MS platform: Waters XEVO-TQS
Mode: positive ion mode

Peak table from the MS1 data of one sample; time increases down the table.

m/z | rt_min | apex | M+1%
59.267 | 1.41 | 2.0e7 | -
59.331 | 1.41 | 2.0e7 | -
58.819 | 1.41 | 2.0e7 | -
58.755 | 1.41 | 1.8e7 | -
59.459 | 1.41 | 1.4e7 | -
58.563 | 1.41 | 1.3e7 | -
60.420 | 1.41 | 1.0e7 | -
181.523 | 1.41 | 5.1e6 | -
199.326 | 1.41 | 5.0e6 | -
60.484 | 1.41 | 4.7e6 | -
188.440 | 1.41 | 4.6e6 | -
188.568 | 1.41 | 4.4e6 | -
188.055 | 1.41 | 4.0e6 | -
129.395 | 1.41 | 3.4e6 | -
196.764 | 1.41 | 3.2e6 | -
205.089 | 1.41 | 3.1e6 | -
222.059 | 1.41 | 2.7e6 | -
129.331 | 1.41 | 2.7e6 | -
203.873 | 1.41 | 2.6e6 | -
125.488 | 1.41 | 2.6e6 | -
188.696 | 1.41 | 2.5e6 | -
161.543 | 1.41 | 2.5e6 | -
130.356 | 1.41 | 2.5e6 | -
129.779 | 1.41 | 2.4e6 | -
87.255 | 1.41 | 2.4e6 | -
184.597 | 1.41 | 2.4e6 | -
86.871 | 1.41 | 2.4e6 | -
204.641 | 1.41 | 2.3e6 | -
124.592 | 1.41 | 2.3e6 | -
87.127 | 1.41 | 2.3e6 | -
337.639 | 1.41 | 2.2e6 | -
217.256 | 1.41 | 2.1e6 | -
86.935 | 1.41 | 2.1e6 | -
194.971 | 1.41 | 2.1e6 | -
162.248 | 1.41 | 2.0e6 | -
143.804 | 1.41 | 2.0e6 | -
86.742 | 1.41 | 1.9e6 | -
158.982 | 1.41 | 1.6e6 | -
60.868 | 1.44 | 7.1e6 | -
188.375 | 1.44 | 5.5e6 | -
188.119 | 1.44 | 5.5e6 | -
187.927 | 1.44 | 5.3e6 | -
188.183 | 1.44 | 5.2e6 | -
188.247 | 1.44 | 4.8e6 | -
187.991 | 1.44 | 4.7e6 | -
187.863 | 1.44 | 4.5e6 | -
187.799 | 1.44 | 4.5e6 | -
198.686 | 1.44 | 4.3e6 | -
125.424 | 1.44 | 4.2e6 | -
124.912 | 1.44 | 4.1e6 | -
125.168 | 1.44 | 3.9e6 | -
204.321 | 1.44 | 3.7e6 | -
204.193 | 1.44 | 3.5e6 | -
125.296 | 1.44 | 3.4e6 | -
130.035 | 1.44 | 3.2e6 | -
188.888 | 1.44 | 3.1e6 | -
204.001 | 1.44 | 3.1e6 | -
204.257 | 1.44 | 3.1e6 | -
189.400 | 1.44 | 3.0e6 | -
178.193 | 1.44 | 2.8e6 | -
189.336 | 1.44 | 2.8e6 | -
195.292 | 1.44 | 2.8e6 | -
205.281 | 1.44 | 2.8e6 | -
124.720 | 1.44 | 2.8e6 | -
188.632 | 1.44 | 2.5e6 | -
204.449 | 1.44 | 2.5e6 | -
204.577 | 1.44 | 2.2e6 | -
205.345 | 1.44 | 2.2e6 | -
204.961 | 1.44 | 2.0e6 | -
197.341 | 1.44 | 2.0e6 | -
194.907 | 1.44 | 1.7e6 | -
197.405 | 1.44 | 1.6e6 | -
188.311 | 1.48 | 6.3e6 | -
127.666 | 1.48 | 5.3e6 | -
125.232 | 1.48 | 3.7e6 | -
125.104 | 1.48 | 3.6e6 | -
124.976 | 1.48 | 3.6e6 | -
188.504 | 1.48 | 3.6e6 | -
129.907 | 1.48 | 3.2e6 | -
205.217 | 1.48 | 3.0e6 | -
124.848 | 1.48 | 2.7e6 | -
203.937 | 1.48 | 2.7e6 | -
189.528 | 1.48 | 2.3e6 | -
139.962 | 1.51 | 1.0e7 | -
140.026 | 1.51 | 8.3e6 | -
140.282 | 1.51 | 7.1e6 | -
278.538 | 1.51 | 4.6e6 | -
199.710 | 1.51 | 4.0e6 | -
130.099 | 1.51 | 3.1e6 | -
124.784 | 1.51 | 2.9e6 | -
336.679 | 1.51 | 2.3e6 | -
143.996 | 1.51 | 2.0e6 | -
187.607 | 1.51 | 1.6e6 | -
140.090 | 1.55 | 9.7e6 | -
140.154 | 1.55 | 9.0e6 | -
139.770 | 1.55 | 9.0e6 | -
139.706 | 1.55 | 8.7e6 | -
139.898 | 1.55 | 8.4e6 | -
139.834 | 1.55 | 8.3e6 | -
172.750 | 1.55 | 6.9e6 | -
239.028 | 1.55 | 5.8e6 | -
239.221 | 1.55 | 5.5e6 | -
97.822 | 1.55 | 2.0e6 | -
173.262 | 1.58 | 9.3e6 | -
139.642 | 1.58 | 8.3e6 | -
144.188 | 1.58 | 3.0e6 | -
173.967 | 1.58 | 2.2e6 | -
130.227 | 1.61 | 3.2e6 | -
280.395 | 1.61 | 2.9e6 | -
155.908 | 1.61 | 1.6e6 | -
227.246 | 1.65 | 1.6e7 | -
227.118 | 1.65 | 1.5e7 | -
227.054 | 1.65 | 1.5e7 | -
227.310 | 1.65 | 1.4e7 | -
226.990 | 1.65 | 1.4e7 | -
227.502 | 1.65 | 1.3e7 | -
285.197 | 1.65 | 1.3e7 | -
226.798 | 1.65 | 1.2e7 | -
285.133 | 1.65 | 1.2e7 | -
285.325 | 1.65 | 1.1e7 | -
285.005 | 1.65 | 9.5e6 | -
226.734 | 1.65 | 9.4e6 | -
285.069 | 1.65 | 9.2e6 | -
285.517 | 1.65 | 9.2e6 | -
284.877 | 1.65 | 8.7e6 | -
284.813 | 1.65 | 8.6e6 | -
285.389 | 1.65 | 8.4e6 | -
285.453 | 1.65 | 8.4e6 | -
284.749 | 1.65 | 7.0e6 | -
285.709 | 1.65 | 6.8e6 | -
196.893 | 1.65 | 3.5e6 | -
284.685 | 1.65 | 2.4e6 | -
59.139 | 1.68 | 3.0e7 | -
59.844 | 1.68 | 2.9e7 | -
58.819 | 1.68 | 2.9e7 | -
60.292 | 1.68 | 2.7e7 | -
227.438 | 1.68 | 1.6e7 | -
227.182 | 1.68 | 1.5e7 | -
226.926 | 1.68 | 1.4e7 | -
227.374 | 1.68 | 1.4e7 | -
227.566 | 1.68 | 1.3e7 | -
227.630 | 1.68 | 1.2e7 | -
226.862 | 1.68 | 1.2e7 | -
285.261 | 1.68 | 9.6e6 | -
285.581 | 1.68 | 8.9e6 | -
173.326 | 1.68 | 8.8e6 | -
173.519 | 1.68 | 7.7e6 | -
284.941 | 1.68 | 7.6e6 | -
285.645 | 1.68 | 7.4e6 | -
227.694 | 1.68 | 5.8e6 | -
285.773 | 1.68 | 4.4e6 | -
128.883 | 1.68 | 3.9e6 | -
226.606 | 1.68 | 3.8e6 | -
196.828 | 1.68 | 3.7e6 | -
227.758 | 1.68 | 3.6e6 | -
172.622 | 1.68 | 3.5e6 | -
228.206 | 1.68 | 3.4e6 | -
196.957 | 1.68 | 3.3e6 | -
125.040 | 1.68 | 3.0e6 | -
227.886 | 1.68 | 2.6e6 | -
228.399 | 1.68 | 2.4e6 | -
196.380 | 1.68 | 1.9e6 | -
59.972 | 1.72 | 3.5e7 | -
59.779 | 1.72 | 3.2e7 | -
60.100 | 1.72 | 3.1e7 | -
60.036 | 1.72 | 3.1e7 | -
59.075 | 1.72 | 3.0e7 | -
59.267 | 1.72 | 2.5e7 | -
59.331 | 1.72 | 2.5e7 | -
58.755 | 1.72 | 2.4e7 | -
59.587 | 1.72 | 2.4e7 | -
58.627 | 1.72 | 1.9e7 | -
128.050 | 1.72 | 9.7e6 | -
127.922 | 1.72 | 9.2e6 | -
173.070 | 1.72 | 9.1e6 | -
128.306 | 1.72 | 8.4e6 | -
127.986 | 1.72 | 8.4e6 | -
173.006 | 1.72 | 8.1e6 | -
128.114 | 1.72 | 8.1e6 | -
172.878 | 1.72 | 7.9e6 | -
172.814 | 1.72 | 7.8e6 | -
173.583 | 1.72 | 6.5e6 | -
283.468 | 1.72 | 6.3e6 | -
143.420 | 1.72 | 4.1e6 | -
197.213 | 1.72 | 3.3e6 | -
285.837 | 1.72 | 3.1e6 | -
125.360 | 1.72 | 3.1e6 | -
129.203 | 1.72 | 3.0e6 | -
129.459 | 1.72 | 2.8e6 | -
173.903 | 1.72 | 2.6e6 | -
197.405 | 1.72 | 2.2e6 | -
174.095 | 1.72 | 2.2e6 | -
124.784 | 1.72 | 2.2e6 | -
171.085 | 1.72 | 2.0e6 | -
228.270 | 1.72 | 1.7e6 | -
59.203 | 1.75 | 2.6e7 | -
59.395 | 1.75 | 2.1e7 | -
59.523 | 1.75 | 1.6e7 | -
58.499 | 1.75 | 1.1e7 | -
128.242 | 1.75 | 9.0e6 | -
128.498 | 1.75 | 8.2e6 | -
127.858 | 1.75 | 6.5e6 | -
110.887 | 1.75 | 6.2e6 | -
172.686 | 1.75 | 4.7e6 | -
111.463 | 1.75 | 3.4e6 | -
222.251 | 1.75 | 3.3e6 | -
221.803 | 1.75 | 2.9e6 | -
56.385 | 1.75 | 2.7e6 | -
221.867 | 1.75 | 2.6e6 | -
59.011 | 1.78 | 3.2e7 | -
59.908 | 1.78 | 3.1e7 | -
60.164 | 1.78 | 3.1e7 | -
58.883 | 1.78 | 3.0e7 | -
58.691 | 1.78 | 2.4e7 | -
60.356 | 1.78 | 2.1e7 | -
58.563 | 1.78 | 1.5e7 | -
59.459 | 1.78 | 1.3e7 | -
173.134 | 1.78 | 1.0e7 | -
60.420 | 1.78 | 1.0e7 | -
172.942 | 1.78 | 9.2e6 | -
138.873 | 1.78 | 8.6e6 | -
139.385 | 1.78 | 7.7e6 | -
127.794 | 1.78 | 7.1e6 | -
128.178 | 1.78 | 7.0e6 | -
139.257 | 1.78 | 7.0e6 | -
128.370 | 1.78 | 6.5e6 | -
56.321 | 1.78 | 4.7e6 | -
87.255 | 1.78 | 2.8e6 | -
222.315 | 1.78 | 2.6e6 | -
337.511 | 1.78 | 2.6e6 | -
337.639 | 1.78 | 2.6e6 | -
178.129 | 1.78 | 2.6e6 | -
174.351 | 1.78 | 2.5e6 | -
222.059 | 1.78 | 2.4e6 | -
118.060 | 1.78 | 2.1e6 | -
138.489 | 1.78 | 1.9e6 | -
173.198 | 1.82 | 9.1e6 | -
173.455 | 1.82 | 8.8e6 | -
139.129 | 1.82 | 8.6e6 | -
139.001 | 1.82 | 7.9e6 | -
139.193 | 1.82 | 6.9e6 | -
139.065 | 1.82 | 6.9e6 | -
138.617 | 1.82 | 6.8e6 | -
138.937 | 1.82 | 6.5e6 | -
138.809 | 1.82 | 6.5e6 | -
138.681 | 1.82 | 6.1e6 | -
138.745 | 1.82 | 6.0e6 | -
139.321 | 1.82 | 5.7e6 | -
453.019 | 1.82 | 3.3e6 | -
173.775 | 1.82 | 3.1e6 | -
453.595 | 1.82 | 3.1e6 | -
453.659 | 1.82 | 2.5e6 | -
453.211 | 1.82 | 2.5e6 | -
343.850 | 1.85 | 3.8e6 | -
453.275 | 1.85 | 3.8e6 | -
453.403 | 1.85 | 3.6e6 | -
453.147 | 1.85 | 3.2e6 | -
199.966 | 1.85 | 2.2e6 | -
140.090 | 1.89 | 1.0e7 | -
140.154 | 1.89 | 9.4e6 | -
140.218 | 1.89 | 9.2e6 | -
139.898 | 1.89 | 8.8e6 | -
140.026 | 1.89 | 8.6e6 | -
139.962 | 1.89 | 8.4e6 | -
139.449 | 1.89 | 8.3e6 | -
139.706 | 1.89 | 8.0e6 | -
139.513 | 1.89 | 7.4e6 | -
453.083 | 1.89 | 3.5e6 | -
453.467 | 1.89 | 3.2e6 | -
280.138 | 1.89 | 3.1e6 | -
452.827 | 1.89 | 2.1e6 | -
129.843 | 1.92 | 7.2e6 | -
129.715 | 1.92 | 7.0e6 | -
130.227 | 1.92 | 6.7e6 | -
130.356 | 1.92 | 6.1e6 | -
453.339 | 1.92 | 2.5e6 | -
129.907 | 1.95 | 8.3e6 | -
130.099 | 1.95 | 7.5e6 | -
130.035 | 1.95 | 7.1e6 | -
130.163 | 1.95 | 6.7e6 | -
130.420 | 1.95 | 6.4e6 | -
130.292 | 1.95 | 6.3e6 | -
129.971 | 1.95 | 6.1e6 | -
129.779 | 1.95 | 5.1e6 | -
336.679 | 1.95 | 3.0e6 | -
199.774 | 1.99 | 3.2e6 | -
173.647 | 2.02 | 5.2e6 | -
150.080 | 2.02 | 3.8e6 | -
153.090 | 2.02 | 3.7e6 | -
127.602 | 2.02 | 3.5e6 | -
205.025 | 2.02 | 3.0e6 | -
138.553 | 2.02 | 2.3e6 | -
59.139 | 2.06 | 3.3e7 | -
59.459 | 2.06 | 1.4e7 | -
58.499 | 2.06 | 1.3e7 | -
56.193 | 2.06 | 7.9e6 | -
56.065 | 2.06 | 7.7e6 | -
128.434 | 2.06 | 7.0e6 | -
180.371 | 2.06 | 7.0e6 | -
163.657 | 2.06 | 5.6e6 | -
128.562 | 2.06 | 4.9e6 | -
61.188 | 2.06 | 4.4e6 | -
55.552 | 2.06 | 3.9e6 | -
196.957 | 2.06 | 3.0e6 | -
205.153 | 2.06 | 2.8e6 | -
153.410 | 2.06 | 2.8e6 | -
110.567 | 2.06 | 2.6e6 | -
280.267 | 2.06 | 2.5e6 | -
161.351 | 2.06 | 2.3e6 | -
174.031 | 2.06 | 2.2e6 | -
59.011 | 2.09 | 3.5e7 | -
60.100 | 2.09 | 3.2e7 | -
59.267 | 2.09 | 3.0e7 | -
59.908 | 2.09 | 3.0e7 | -
58.755 | 2.09 | 2.9e7 | -
59.715 | 2.09 | 2.6e7 | -
60.164 | 2.09 | 2.5e7 | -
60.292 | 2.09 | 2.2e7 | -
58.563 | 2.09 | 1.8e7 | -
162.120 | 2.09 | 1.1e7 | -
161.671 | 2.09 | 1.1e7 | -
162.248 | 2.09 | 9.9e6 | -
161.543 | 2.09 | 9.1e6 | -
147.454 | 2.09 | 8.4e6 | -
60.420 | 2.09 | 8.1e6 | -
162.440 | 2.09 | 7.3e6 | -
58.434 | 2.09 | 6.7e6 | -
163.849 | 2.09 | 6.0e6 | -
144.188 | 2.09 | 4.6e6 | -
222.251 | 2.09 | 4.4e6 | -
199.454 | 2.09 | 4.3e6 | -
60.548 | 2.09 | 3.4e6 | -
60.484 | 2.09 | 3.3e6 | -
221.995 | 2.09 | 3.2e6 | -
280.331 | 2.09 | 3.1e6 | -
61.253 | 2.09 | 3.0e6 | -
187.799 | 2.09 | 2.4e6 | -
226.157 | 2.09 | 2.4e6 | -
130.548 | 2.09 | 2.2e6 | -
178.898 | 2.12 | 5.4e7 | -
179.218 | 2.12 | 5.3e7 | -
179.410 | 2.12 | 4.8e7 | -
180.883 | 2.12 | 4.0e7 | -
59.075 | 2.12 | 3.8e7 | -
59.203 | 2.12 | 3.3e7 | -
58.819 | 2.12 | 3.2e7 | -
59.844 | 2.12 | 3.1e7 | -
60.036 | 2.12 | 2.9e7 | -
59.331 | 2.12 | 2.8e7 | -
59.779 | 2.12 | 2.6e7 | -
179.538 | 2.12 | 2.2e7 | -
145.469 | 2.12 | 1.8e7 | -
178.450 | 2.12 | 1.4e7 | -
179.602 | 2.12 | 1.3e7 | -
181.523 | 2.12 | 1.3e7 | -
173.391 | 2.12 | 9.1e6 | -
181.587 | 2.12 | 8.8e6 | -
55.809 | 2.12 | 7.1e6 | -
56.129 | 2.12 | 6.7e6 | -
161.479 | 2.12 | 6.4e6 | -
235.827 | 2.12 | 6.4e6 | -
55.745 | 2.12 | 6.1e6 | -
178.386 | 2.12 | 5.9e6 | -
179.730 | 2.12 | 5.8e6 | -
179.666 | 2.12 | 5.6e6 | -
163.528 | 2.12 | 5.4e6 | -
163.593 | 2.12 | 4.9e6 | -
58.370 | 2.12 | 4.7e6 | -
60.932 | 2.12 | 4.7e6 | -
161.415 | 2.12 | 4.4e6 | -
164.425 | 2.12 | 4.3e6 | -
173.711 | 2.12 | 4.1e6 | -
162.504 | 2.12 | 3.9e6 | -
222.187 | 2.12 | 3.8e6 | -
129.267 | 2.12 | 3.5e6 | -
60.676 | 2.12 | 3.5e6 | -
158.021 | 2.12 | 3.3e6 | -
60.740 | 2.12 | 3.2e6 | -
60.612 | 2.12 | 3.0e6 | -
157.957 | 2.12 | 2.9e6 | -
278.474 | 2.12 | 2.4e6 | -
153.218 | 2.12 | 2.3e6 | -
279.882 | 2.12 | 2.3e6 | -
178.065 | 2.12 | 2.1e6 | -
179.154 | 2.16 | 5.8e7 | -
178.962 | 2.16 | 5.1e7 | -
179.090 | 2.16 | 5.1e7 | -
179.026 | 2.16 | 5.0e7 | -
178.770 | 2.16 | 4.9e7 | -
178.834 | 2.16 | 4.9e7 | -
179.282 | 2.16 | 4.5e7 | -
178.706 | 2.16 | 4.4e7 | -
179.346 | 2.16 | 4.2e7 | -
181.075 | 2.16 | 3.5e7 | -
58.947 | 2.16 | 3.4e7 | -
58.883 | 2.16 | 3.2e7 | -
179.474 | 2.16 | 2.8e7 | -
59.651 | 2.16 | 2.5e7 | -
58.627 | 2.16 | 2.4e7 | -
59.395 | 2.16 | 2.1e7 | -
